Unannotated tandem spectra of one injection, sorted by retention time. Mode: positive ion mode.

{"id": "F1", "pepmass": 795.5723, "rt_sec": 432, "mass": [795.573, 793.557], "I": [100, 1]}

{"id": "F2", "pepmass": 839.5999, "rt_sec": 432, "mass": [839.601, 837.584], "I": [100, 1]}

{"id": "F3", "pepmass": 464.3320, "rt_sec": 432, "mass": [133.091, 89.064, 177.120, 439.276, 415.198, 85.105, 433.210, 251.089, 333.200, 289.173, 461.305, 277.104, 71.090, 377.225, 318.217, 233.077, 207.063, 144.084, 163.033, 417.271, 165.098, 439.781], "I": [100, 85, 44, 29, 27, 26, 24, 23, 21, 20, 20, 19, 19, 19, 19, 15, 15, 14, 12, 12, 12, 12]}

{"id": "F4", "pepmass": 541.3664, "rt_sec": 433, "mass": [541.367, 538.358, 538.860, 539.361, 133.092, 177.119, 89.064, 144.083, 363.175, 85.105, 340.231, 539.860, 318.218, 487.375, 241.224, 289.173, 251.090], "I": [100, 11, 7, 3, 3, 2, 2, 1, 1, 1, 1, 1, 1, 1, 1, 1, 1]}

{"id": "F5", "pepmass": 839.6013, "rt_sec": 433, "mass": [839.601, 837.584], "I": [100, 1]}

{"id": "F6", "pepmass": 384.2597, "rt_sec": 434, "mass": [384.260, 251.090, 362.246, 277.107, 233.078, 207.062, 321.134, 163.034, 189.050, 161.071, 362.748, 183.085, 225.073, 365.163, 249.125, 205.099, 181.044, 293.156, 345.243, 271.141, 145.022, 303.123], "I": [100, 16, 14, 13, 9, 9, 6, 4, 4, 4, 3, 3, 3, 3, 3, 3, 3, 3, 2, 2, 2, 2]}

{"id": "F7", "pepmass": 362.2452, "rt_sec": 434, "mass": [362.246, 251.089, 277.106, 340.232, 233.078, 207.062, 321.135, 161.071, 163.035, 189.050, 181.044, 225.071, 271.142, 340.733, 227.113, 183.087, 249.128, 278.111, 145.023, 205.098, 295.119, 274.189], "I": [100, 22, 16, 13, 12, 12, 6, 6, 5, 5, 5, 4, 4, 4, 4, 4, 3, 3, 3, 2, 2, 2]}

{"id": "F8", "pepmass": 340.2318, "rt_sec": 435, "mass": [340.233, 251.090, 207.062, 277.106, 233.079, 318.218, 161.072, 321.134, 163.034, 249.126, 105.038, 183.085, 268.311, 227.114, 189.051, 181.045, 163.083, 225.072, 205.098, 145.022, 318.719, 296.203], "I": [100, 25, 21, 18, 17, 11, 10, 9, 9, 8, 7, 7, 6, 6, 6, 6, 5, 5, 5, 4, 4, 3]}

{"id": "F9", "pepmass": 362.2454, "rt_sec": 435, "mass": [362.246, 251.090, 277.106, 207.062, 233.079, 340.233, 163.034, 321.135, 161.072, 249.128, 189.049, 205.099, 181.046, 183.086, 340.734, 271.141, 227.114, 278.111, 225.073, 274.189, 318.218, 303.117], "I": [100, 23, 19, 18, 13, 12, 8, 8, 6, 5, 5, 4, 4, 4, 4, 3, 3, 3, 3, 2, 2, 2]}

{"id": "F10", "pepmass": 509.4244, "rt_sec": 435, "mass": [133.092, 507.349, 89.064, 177.119, 85.105, 333.201, 274.189, 289.173, 327.215, 296.202, 251.091, 483.306, 71.090, 134.096, 377.227, 318.218, 340.233, 475.325, 483.811, 117.094, 419.241, 221.146], "I": [100, 84, 82, 45, 19, 19, 15, 15, 13, 12, 12, 12, 11, 11, 10, 10, 9, 8, 8, 8, 8, 8]}

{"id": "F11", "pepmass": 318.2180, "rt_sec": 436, "mass": [318.218, 251.090, 207.062, 277.107, 233.079, 163.035, 161.072, 205.099, 189.051, 183.086, 296.205, 181.046, 145.023, 227.113, 225.073, 149.065, 278.113, 150.070, 296.708, 105.038, 148.062, 259.095], "I": [100, 34, 32, 26, 24, 13, 12, 11, 9, 9, 8, 8, 6, 6, 6, 6, 4, 4, 3, 3, 3, 3]}

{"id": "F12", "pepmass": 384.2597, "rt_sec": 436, "mass": [384.261, 251.090, 277.106, 362.245, 207.062, 233.077, 321.135, 362.747, 365.160, 163.035, 161.072, 189.049, 183.087, 205.100, 271.139, 293.157, 225.072, 252.094, 249.128, 181.041, 303.125, 145.023], "I": [100, 18, 14, 12, 11, 8, 6, 5, 5, 4, 4, 4, 3, 3, 3, 3, 2, 2, 2, 2, 2, 2]}

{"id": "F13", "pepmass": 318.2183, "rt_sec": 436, "mass": [318.219, 251.090, 207.062, 277.106, 233.079, 161.072, 205.100, 163.033, 227.113, 183.086, 189.051, 296.204, 181.046, 149.065, 225.074, 145.023, 150.069, 274.189, 139.057, 105.038, 119.007, 148.064], "I": [100, 40, 29, 25, 24, 13, 13, 12, 12, 12, 11, 11, 10, 7, 6, 5, 4, 4, 4, 3, 3, 3]}

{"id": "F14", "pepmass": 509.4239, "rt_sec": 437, "mass": [133.092, 89.064, 177.119, 507.350, 85.105, 274.190, 296.205, 318.218, 333.200, 251.091, 327.213, 340.233, 71.090, 289.175, 483.305, 377.229, 483.813, 274.694, 221.147, 134.095, 461.300, 277.108], "I": [100, 85, 40, 31, 25, 23, 18, 15, 15, 11, 11, 11, 10, 10, 10, 9, 9, 9, 8, 8, 7, 7]}

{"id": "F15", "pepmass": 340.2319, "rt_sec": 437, "mass": [340.232, 251.090, 207.062, 277.107, 233.079, 318.219, 161.072, 163.035, 321.136, 205.099, 183.085, 181.046, 189.050, 227.112, 105.038, 249.127, 225.074, 163.081, 318.718, 338.328, 268.313, 296.204], "I": [100, 27, 25, 24, 17, 14, 10, 10, 10, 8, 7, 7, 7, 7, 6, 6, 6, 5, 4, 4, 3, 3]}

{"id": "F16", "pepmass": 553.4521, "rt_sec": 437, "mass": [133.091, 89.064, 177.120, 318.219, 296.204, 551.379, 85.105, 134.094, 340.232, 527.333, 362.245, 371.242, 318.719, 113.137, 296.707, 333.198, 71.090, 527.841, 251.091, 221.148, 178.124, 274.190], "I": [100, 91, 37, 20, 19, 17, 16, 11, 11, 9, 9, 8, 8, 8, 8, 7, 7, 7, 7, 6, 6, 5]}

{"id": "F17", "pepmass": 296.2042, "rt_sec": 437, "mass": [296.205, 207.062, 251.090, 277.107, 233.078, 161.072, 163.034, 183.085, 181.046, 189.051, 205.100, 225.071, 274.192, 139.058, 145.023, 148.064, 275.198, 119.007, 137.017, 100.994, 252.091, 278.110], "I": [100, 49, 49, 41, 31, 29, 28, 21, 21, 19, 16, 11, 11, 10, 9, 6, 4, 4, 4, 4, 4, 4]}

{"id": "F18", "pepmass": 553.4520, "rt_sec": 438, "mass": [133.092, 89.064, 177.119, 318.218, 85.105, 296.205, 340.234, 551.379, 296.707, 71.090, 134.095, 318.719, 362.248, 504.346, 527.338, 371.240, 251.089, 111.121, 221.148, 113.139, 117.097, 277.104], "I": [100, 86, 38, 20, 17, 17, 15, 10, 9, 8, 8, 8, 7, 7, 7, 6, 6, 6, 6, 5, 5, 5]}

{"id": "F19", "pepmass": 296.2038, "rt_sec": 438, "mass": [296.205, 251.091, 207.062, 277.106, 233.079, 163.034, 161.071, 205.099, 181.045, 183.085, 189.051, 145.024, 225.074, 274.192, 139.058, 119.006, 148.064, 81.074, 278.110, 275.199, 141.132, 95.091], "I": [100, 60, 49, 45, 36, 29, 24, 20, 18, 17, 13, 13, 12, 10, 7, 6, 5, 5, 5, 5, 4, 4]}

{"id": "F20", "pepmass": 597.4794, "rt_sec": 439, "mass": [133.091, 89.064, 177.119, 362.246, 318.218, 340.233, 85.105, 384.260, 71.090, 134.095, 594.409, 531.408, 595.407, 415.270, 221.147, 296.205, 548.376, 340.733, 406.274, 362.750, 183.218, 113.137], "I": [100, 73, 46, 20, 20, 15, 14, 12, 12, 9, 8, 8, 8, 8, 7, 7, 7, 7, 7, 6, 6, 6]}

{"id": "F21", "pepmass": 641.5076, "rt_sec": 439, "mass": [133.091, 89.064, 177.120, 406.274, 384.260, 592.406, 362.248, 85.105, 340.231, 428.290, 134.096, 638.440, 575.432, 362.749, 183.219, 117.097, 71.090, 406.778, 384.764, 113.137, 127.154, 318.223], "I": [100, 63, 40, 20, 20, 15, 14, 13, 13, 11, 11, 11, 10, 10, 9, 9, 9, 9, 8, 8, 8, 7]}

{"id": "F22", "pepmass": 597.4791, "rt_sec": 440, "mass": [133.091, 89.064, 177.118, 318.217, 362.247, 384.259, 340.233, 85.106, 71.090, 134.094, 548.375, 221.149, 594.415, 117.097, 415.272, 183.218, 362.747, 296.205, 340.734, 318.720, 406.274, 87.048], "I": [100, 77, 41, 19, 19, 16, 15, 15, 10, 9, 9, 8, 8, 7, 7, 7, 6, 6, 6, 6, 6, 5]}

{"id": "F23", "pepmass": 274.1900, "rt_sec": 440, "mass": [207.061, 274.190, 251.089, 161.071, 163.035, 183.085, 233.079, 181.045, 189.051, 139.057, 145.023, 225.074, 148.064, 119.006, 100.995, 137.018, 126.050, 252.094, 208.065, 135.055, 205.043, 259.099], "I": [100, 98, 73, 68, 64, 62, 53, 45, 35, 29, 24, 22, 16, 13, 13, 12, 10, 10, 8, 7, 7, 6]}

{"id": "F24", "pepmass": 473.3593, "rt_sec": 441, "mass": [473.363, 89.064, 133.092, 471.347, 277.107, 450.302, 251.089, 177.120, 207.063], "I": [100, 1, 1, 1, 1, 1, 1, 1, 1]}

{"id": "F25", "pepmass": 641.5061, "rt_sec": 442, "mass": [133.091, 89.064, 177.119, 340.231, 362.245, 384.261, 406.273, 183.218, 85.106, 362.747, 71.090, 406.777, 575.440, 134.094, 592.403, 428.289, 127.153, 384.763, 638.438, 117.096, 87.048, 113.137], "I": [100, 62, 44, 19, 18, 18, 17, 13, 12, 10, 9, 9, 9, 8, 8, 8, 8, 7, 7, 7, 7, 7]}

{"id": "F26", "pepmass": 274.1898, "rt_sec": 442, "mass": [207.061, 274.190, 251.090, 161.071, 233.078, 163.034, 183.085, 181.046, 189.050, 225.074, 139.058, 148.064, 145.023, 119.006, 126.049, 100.996, 137.016, 182.076, 135.055, 160.062, 113.040, 252.094], "I": [100, 78, 77, 63, 62, 61, 53, 45, 40, 26, 24, 19, 18, 15, 15, 13, 12, 8, 7, 7, 7, 5]}

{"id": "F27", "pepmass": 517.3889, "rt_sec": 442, "mass": [517.391, 515.375, 89.064, 274.191, 133.092, 177.118, 296.207, 318.219, 252.178, 340.232, 333.201, 362.246, 240.123, 494.328, 233.078, 251.087, 207.064, 257.038, 144.082, 362.748, 355.232, 277.111], "I": [100, 9, 3, 3, 3, 3, 2, 2, 2, 2, 1, 1, 1, 1, 1, 1, 1, 1, 1, 1, 1, 1]}

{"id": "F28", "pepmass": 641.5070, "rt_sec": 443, "mass": [133.091, 89.064, 177.118, 362.246, 340.234, 384.261, 406.274, 85.105, 325.212, 183.218, 337.117, 575.435, 638.444, 340.736, 592.404, 270.326, 134.095, 127.153, 117.096, 113.137, 221.146, 71.090], "I": [100, 62, 37, 21, 20, 19, 17, 16, 13, 11, 11, 10, 10, 10, 9, 8, 8, 8, 8, 7, 7, 7]}

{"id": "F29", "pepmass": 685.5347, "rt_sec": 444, "mass": [133.091, 89.064, 177.119, 270.326, 619.464, 183.218, 384.261, 682.466, 362.246, 406.277, 221.148, 85.105, 636.429, 134.095, 384.761, 472.311, 271.272, 355.295, 117.096, 113.137, 227.246, 362.747], "I": [100, 69, 54, 19, 18, 18, 17, 14, 13, 13, 12, 12, 10, 10, 10, 9, 8, 8, 8, 7, 7, 7]}

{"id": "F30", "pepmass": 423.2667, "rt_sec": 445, "mass": [180.997, 153.001, 162.986, 199.008, 134.990, 237.062, 182.000], "I": [100, 43, 33, 14, 12, 5, 4]}

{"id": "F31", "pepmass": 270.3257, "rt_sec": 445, "mass": [228.987, 210.976, 270.326, 192.964, 174.953, 226.972, 257.057, 267.039, 208.960, 154.948, 200.990, 239.043, 136.937, 247.000, 182.979, 207.062, 145.999, 172.958, 163.032, 181.046, 254.969, 244.982], "I": [100, 72, 63, 46, 21, 21, 20, 18, 16, 15, 14, 13, 13, 13, 13, 12, 11, 10, 10, 10, 9, 9]}

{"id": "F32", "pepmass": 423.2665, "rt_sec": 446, "mass": [180.997, 153.001, 162.986, 199.008, 134.989, 182.000, 237.061], "I": [100, 49, 35, 15, 13, 5, 4]}

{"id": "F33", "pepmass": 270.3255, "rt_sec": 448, "mass": [228.987, 270.326, 210.976, 192.965, 257.056, 267.040, 226.971, 207.063, 239.043, 174.952, 136.936, 154.948, 182.980, 208.959, 85.105, 200.991, 146.000, 254.970, 249.029, 246.998, 251.090, 102.929], "I": [100, 82, 75, 53, 31, 25, 20, 17, 16, 14, 14, 12, 11, 11, 11, 11, 11, 11, 10, 9, 9, 9]}

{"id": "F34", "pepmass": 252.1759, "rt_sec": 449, "mass": [207.061, 161.071, 163.034, 181.046, 139.057, 228.987, 233.078, 210.976, 145.023, 189.050, 119.007, 126.049, 148.063, 192.965, 252.176, 225.074, 226.971, 100.994, 137.017, 174.954, 164.968, 154.949], "I": [100, 90, 79, 65, 57, 56, 53, 49, 37, 36, 36, 32, 27, 24, 23, 21, 20, 19, 17, 13, 13, 12]}

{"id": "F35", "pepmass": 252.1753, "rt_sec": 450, "mass": [207.061, 161.071, 163.034, 181.045, 139.057, 233.077, 145.023, 148.063, 189.051, 119.006, 100.996, 126.049, 228.987, 252.174, 225.074, 113.042, 192.962, 137.017, 210.976, 208.066, 135.054, 205.045], "I": [100, 83, 74, 65, 47, 43, 41, 38, 35, 28, 28, 26, 22, 20, 18, 14, 14, 13, 12, 9, 9, 9]}

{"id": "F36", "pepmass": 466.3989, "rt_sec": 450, "mass": [89.064, 133.092, 85.105, 177.119, 252.177, 71.090, 283.184, 296.203, 463.319, 134.094, 161.071, 90.068, 195.131, 183.218, 464.323, 99.121, 230.164, 107.074, 111.123, 151.101, 178.123, 109.105], "I": [100, 89, 34, 33, 19, 16, 12, 11, 9, 9, 7, 7, 7, 6, 6, 6, 6, 5, 5, 5, 5, 5]}

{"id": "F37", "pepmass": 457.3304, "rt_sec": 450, "mass": [457.332, 455.353, 399.322, 275.118, 415.288, 400.327, 389.266, 433.300, 230.164, 252.175, 345.243, 455.306, 454.312, 251.087, 301.220, 135.122], "I": [100, 6, 4, 2, 1, 1, 1, 1, 1, 1, 1, 1, 1, 1, 1, 1]}

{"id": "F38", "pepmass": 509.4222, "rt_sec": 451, "mass": [133.091, 89.064, 177.119, 296.206, 85.106, 274.189, 507.332, 318.217, 71.090, 327.214, 296.704, 134.094, 460.318, 340.232, 221.148, 283.185, 183.216, 90.066, 109.106, 87.047, 233.075, 362.248], "I": [100, 97, 29, 27, 26, 19, 15, 14, 13, 11, 9, 8, 7, 7, 6, 5, 5, 4, 4, 4, 4, 4]}

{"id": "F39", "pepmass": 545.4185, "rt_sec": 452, "mass": [545.420, 543.403, 487.378, 503.344, 318.216], "I": [100, 2, 2, 1, 1]}

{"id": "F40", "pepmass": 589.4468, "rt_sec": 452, "mass": [589.448, 587.430, 547.371, 409.361, 531.401], "I": [100, 2, 1, 1, 1]}

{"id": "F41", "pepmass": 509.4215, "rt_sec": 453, "mass": [89.064, 133.091, 177.118, 296.204, 85.105, 274.190, 71.090, 507.325, 134.094, 327.213, 318.217, 149.064, 183.215, 296.706, 274.693, 340.231, 283.187, 318.722, 97.108, 460.316, 239.159, 109.106], "I": [100, 74, 28, 19, 18, 18, 12, 9, 8, 7, 7, 6, 6, 5, 5, 5, 5, 5, 4, 4, 4, 4]}

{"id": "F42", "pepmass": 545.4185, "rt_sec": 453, "mass": [545.419, 543.402, 487.376, 503.341], "I": [100, 2, 1, 1]}

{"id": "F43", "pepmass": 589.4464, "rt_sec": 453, "mass": [589.447, 587.431, 547.371, 531.401, 409.361], "I": [100, 2, 1, 1, 1]}

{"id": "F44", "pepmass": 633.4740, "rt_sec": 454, "mass": [633.474, 631.459, 591.395], "I": [100, 3, 1]}

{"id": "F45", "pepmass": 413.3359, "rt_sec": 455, "mass": [413.337, 411.320, 159.123, 355.297, 161.138, 389.269, 395.378, 95.090, 251.089, 213.167, 173.137, 396.377, 337.216, 135.121], "I": [100, 2, 2, 1, 1, 1, 1, 1, 1, 1, 1, 1, 1, 1]}

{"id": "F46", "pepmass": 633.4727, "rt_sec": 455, "mass": [633.474, 631.456, 591.396], "I": [100, 3, 1]}

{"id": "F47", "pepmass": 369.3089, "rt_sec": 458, "mass": [369.309, 367.293, 95.090, 177.012, 233.080, 337.212, 159.002, 277.105, 98.979, 251.082, 317.196, 189.051, 107.089, 81.073, 365.163, 147.122, 109.104, 207.066, 347.234, 245.080, 227.069, 119.088], "I": [100, 3, 2, 2, 2, 2, 2, 2, 1, 1, 1, 1, 1, 1, 1, 1, 1, 1, 1, 1, 1, 1]}

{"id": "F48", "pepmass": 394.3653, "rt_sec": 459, "mass": [133.091, 89.064, 195.129, 303.194, 151.100, 391.767, 71.090, 85.105, 392.265, 337.212, 177.118, 207.060, 107.075, 189.051, 230.161, 277.104, 391.263, 163.152, 157.108, 355.225, 97.104, 377.339], "I": [100, 87, 75, 35, 32, 30, 21, 20, 15, 15, 14, 14, 13, 12, 12, 11, 11, 9, 9, 9, 9, 9]}

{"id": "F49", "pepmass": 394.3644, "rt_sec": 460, "mass": [89.063, 133.091, 195.129, 391.771, 303.195, 85.106, 151.103, 392.267, 391.258, 177.116, 71.090, 90.066, 159.122, 157.106, 107.074, 377.339, 91.059, 321.213, 304.196, 95.090, 163.035], "I": [100, 91, 90, 29, 25, 23, 23, 23, 18, 13, 12, 11, 11, 10, 9, 9, 8, 8, 8, 7, 7]}

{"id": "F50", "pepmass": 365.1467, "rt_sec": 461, "mass": [365.145, 362.744, 135.118, 233.077, 121.107, 177.010], "I": [100, 11, 8, 6, 6, 6]}

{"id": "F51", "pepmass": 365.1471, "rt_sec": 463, "mass": [365.146, 159.002, 243.108, 333.220, 98.978, 251.090, 355.227], "I": [100, 12, 8, 7, 5, 4, 4]}

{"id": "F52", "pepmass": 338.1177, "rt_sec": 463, "mass": [98.979, 159.002, 177.012, 116.991, 338.118, 159.123, 145.104, 133.106, 147.123, 135.002, 95.088, 153.015, 195.024, 119.089, 109.105, 199.157, 131.091, 81.072, 160.010, 160.125, 69.073, 129.073], "I": [100, 81, 53, 44, 41, 29, 26, 20, 17, 14, 13, 12, 11, 11, 11, 9, 9, 9, 8, 7, 7, 6]}

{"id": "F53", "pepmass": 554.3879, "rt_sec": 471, "mass": [554.388, 551.377, 552.377, 133.090, 551.878, 551.291, 552.282, 89.063], "I": [100, 3, 1, 1, 1, 1, 1, 1]}

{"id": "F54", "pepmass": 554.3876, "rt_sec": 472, "mass": [554.387, 551.387, 552.382, 551.883, 133.090, 89.063, 117.095], "I": [100, 3, 1, 1, 1, 1, 1]}

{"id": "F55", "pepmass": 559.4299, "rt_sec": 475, "mass": [559.431, 557.416, 557.368, 556.400, 557.305, 555.892, 557.866, 411.367, 261.152, 556.892, 501.387, 171.123], "I": [100, 7, 4, 3, 1, 1, 1, 1, 1, 1, 1, 1]}

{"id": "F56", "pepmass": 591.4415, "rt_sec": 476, "mass": [589.444, 411.373, 412.377, 591.449, 413.380, 429.384], "I": [100, 92, 30, 6, 4, 4]}

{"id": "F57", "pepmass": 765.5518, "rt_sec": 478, "mass": [765.554, 449.315, 450.316, 763.518, 762.546, 762.493, 337.114], "I": [100, 6, 2, 2, 1, 1, 1]}

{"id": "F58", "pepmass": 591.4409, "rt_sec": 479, "mass": [589.444, 411.373, 412.376, 591.449, 413.380, 429.385], "I": [100, 93, 31, 7, 4, 3]}

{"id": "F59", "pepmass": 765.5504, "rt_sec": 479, "mass": [765.553, 449.315, 450.319, 763.517, 762.497, 762.536, 337.114, 764.010, 411.364], "I": [100, 14, 3, 2, 2, 2, 1, 1, 1]}

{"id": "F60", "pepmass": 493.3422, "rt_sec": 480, "mass": [493.341, 491.349, 449.311, 439.204, 450.317, 133.090, 440.211, 89.062, 211.100, 490.405, 477.348, 451.323, 490.328, 107.088, 411.374, 363.184, 109.105, 429.346, 395.256, 113.024, 339.231, 383.150], "I": [100, 30, 19, 11, 10, 4, 4, 3, 3, 2, 2, 2, 2, 2, 2, 2, 2, 1, 1, 1, 1, 1]}

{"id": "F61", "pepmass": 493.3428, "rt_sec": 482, "mass": [493.342, 491.344, 449.315, 450.319, 439.205, 441.224, 468.330, 490.336, 133.089, 440.212, 467.319, 385.152, 383.143, 89.064, 491.256, 155.014, 490.403, 167.111, 109.103, 339.226, 451.330, 211.101], "I": [100, 18, 14, 7, 6, 5, 3, 2, 2, 2, 2, 2, 2, 1, 1, 1, 1, 1, 1, 1, 1, 1]}

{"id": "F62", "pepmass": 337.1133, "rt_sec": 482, "mass": [337.113, 335.190, 335.226, 116.991, 153.022, 159.120], "I": [100, 12, 4, 3, 2, 2]}

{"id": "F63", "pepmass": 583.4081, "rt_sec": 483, "mass": [583.408, 133.090, 89.063, 581.378, 581.417, 177.117, 267.162, 580.400, 580.895, 567.459, 117.093, 175.138, 371.241, 581.299, 395.213, 568.468, 337.110, 134.094], "I": [100, 4, 3, 2, 2, 2, 2, 2, 1, 1, 1, 1, 1, 1, 1, 1, 1, 1]}

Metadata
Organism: Homo sapiens
Mass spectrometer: impact
Study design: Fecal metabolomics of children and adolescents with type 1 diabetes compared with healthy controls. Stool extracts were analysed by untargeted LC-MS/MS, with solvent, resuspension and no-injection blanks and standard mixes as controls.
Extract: methanol-water (1:1)
Material: feces
Clinical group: healthy
Method: C18 reverse phase, positive ESI, Bruker Maxis Impact
Study: SEED Grants - - Fecal
Tags: GNPS, SEED Grants, Metabolomics, Fecal
MassIVE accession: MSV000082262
